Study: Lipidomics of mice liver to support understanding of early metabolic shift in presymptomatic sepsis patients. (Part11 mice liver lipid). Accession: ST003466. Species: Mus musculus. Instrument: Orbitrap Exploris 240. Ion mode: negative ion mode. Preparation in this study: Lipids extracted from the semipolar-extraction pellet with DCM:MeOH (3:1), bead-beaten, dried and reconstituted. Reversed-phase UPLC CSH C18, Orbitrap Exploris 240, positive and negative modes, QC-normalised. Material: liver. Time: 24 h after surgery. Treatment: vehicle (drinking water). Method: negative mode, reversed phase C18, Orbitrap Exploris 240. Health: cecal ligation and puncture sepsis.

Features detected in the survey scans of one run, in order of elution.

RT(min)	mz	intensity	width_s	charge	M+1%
6.35	894.157	2.7e5	7	1	76
6.35	252.997	2.6e5	10	-	-
6.35	931.148	1.8e5	7	1	66
6.35	306.937	1.6e5	15	-	-
6.35	1093.497	1.3e5	8	-	-
6.35	1007.148	1.2e5	9	1	92
6.35	988.535	9.2e4	5	-	-
6.35	947.497	8.4e4	7	-	-
6.35	465.247	8.3e4	11	-	-
6.36	204.974	2.6e5	14	-	-
6.36	812.545	1.5e5	8	1	51
6.36	1030.522	1.4e5	9	-	-
6.36	565.281	1.0e5	13	-	-
6.36	1009.133	9.5e4	9	-	-
6.36	308.907	9.5e4	31	-	-
6.36	231.917	7.6e4	16	-	-
6.37	221.842	2.8e5	14	-	-
6.38	607.328	1.7e5	18	-	-
6.38	254.957	1.6e5	17	-	-
6.38	502.137	1.2e5	13	-	-
6.38	274.960	9.1e4	13	-	-
6.39	504.135	7.8e4	9	-	-
6.40	780.479	1.0e5	6	-	-
6.41	219.845	4.1e5	19	-	-
6.41	255.822	1.3e5	10	-	-
6.41	229.920	9.6e4	16	-	-
6.41	263.889	7.4e4	9	-	-
6.44	207.837	2.2e5	13	-	-
6.45	205.840	2.1e5	11	-	-
6.45	261.892	1.2e5	19	-	-
6.45	769.148	7.8e4	7	-	-
6.46	257.819	1.3e5	19	-	-
6.49	830.494	1.6e5	8	-	-
6.49	775.140	1.3e5	7	-	-
6.50	753.506	1.4e5	3	-	-
6.50	863.161	1.0e5	5	1	74
6.50	378.857	8.9e4	15	-	-
6.50	259.816	7.7e4	9	-	-
6.51	843.068	1.9e5	5	-	-
6.51	744.153	1.6e5	7	-	-
6.51	813.192	1.6e5	5	1	77
6.51	812.116	1.4e5	4	-	-
6.51	871.046	1.3e5	6	-	-
6.51	867.126	1.1e5	4	-	-
6.51	819.017	9.8e4	5	-	-
6.51	876.575	9.3e4	4	-	-
6.52	831.043	1.9e5	5	1	57
6.52	766.095	1.8e5	6	1	58
6.52	826.099	1.7e5	5	-	-
6.52	773.533	1.6e5	7	-	-
6.52	804.479	1.5e5	7	-	-
6.52	892.464	1.4e5	5	-	-
6.52	960.452	9.6e4	5	-	-
6.52	776.140	9.0e4	5	-	-
6.54	850.124	3.8e5	6	1	76
6.54	868.048	3.3e5	6	1	70
6.54	850.559	3.1e5	7	-	-
6.54	816.070	2.8e5	5	-	-
6.54	843.148	2.5e5	7	1	69
6.54	201.071	2.3e5	8	-	-
6.54	754.177	2.1e5	7	-	-
6.54	781.067	1.8e5	5	-	-
6.54	783.061	1.6e5	7	-	-
6.54	783.099	1.4e5	3	-	-
6.54	733.481	1.2e5	13	-	-
6.54	430.860	7.7e4	19	-	-
6.55	849.123	4.3e5	7	-	-
6.55	661.109	3.0e5	6	-	-
6.55	817.071	2.9e5	3	-	-
6.55	841.071	2.6e5	6	1	77
6.55	842.147	2.6e5	5	-	-
6.55	742.155	2.5e5	7	1	72
6.55	834.116	1.8e5	4	1	80
6.55	227.495	1.5e5	7	-	-
6.55	806.039	1.4e5	5	-	-
6.55	936.519	1.3e5	9	-	-
6.55	847.533	1.2e5	5	-	-
6.55	786.508	1.2e5	4	-	-
6.55	872.045	1.1e5	5	-	-
6.55	858.057	9.4e4	5	-	-
6.55	644.850	8.5e4	13	-	-
6.55	838.558	8.3e4	10	-	-
6.56	203.074	1.8e5	9	-	-
6.56	774.506	1.6e5	8	1	62
6.56	446.906	1.5e5	14	-	-
6.56	790.514	1.4e5	7	-	-
6.56	796.512	1.4e5	6	-	-
6.56	768.188	1.4e5	7	-	-
6.56	765.097	8.9e4	6	-	-
6.57	521.082	5.0e5	6	1	52
6.57	868.531	4.1e5	7	1	50
6.57	878.077	2.5e5	7	1	76
6.57	930.502	2.1e5	7	1	69
6.57	567.088	1.5e5	6	-	-
6.57	827.100	1.0e5	6	-	-
6.57	494.106	8.1e4	5	-	-
6.58	998.489	1.6e5	7	-	-
6.58	662.110	1.5e5	7	-	-
6.58	1008.149	1.3e5	3	-	-
6.58	817.534	1.1e5	5	-	-
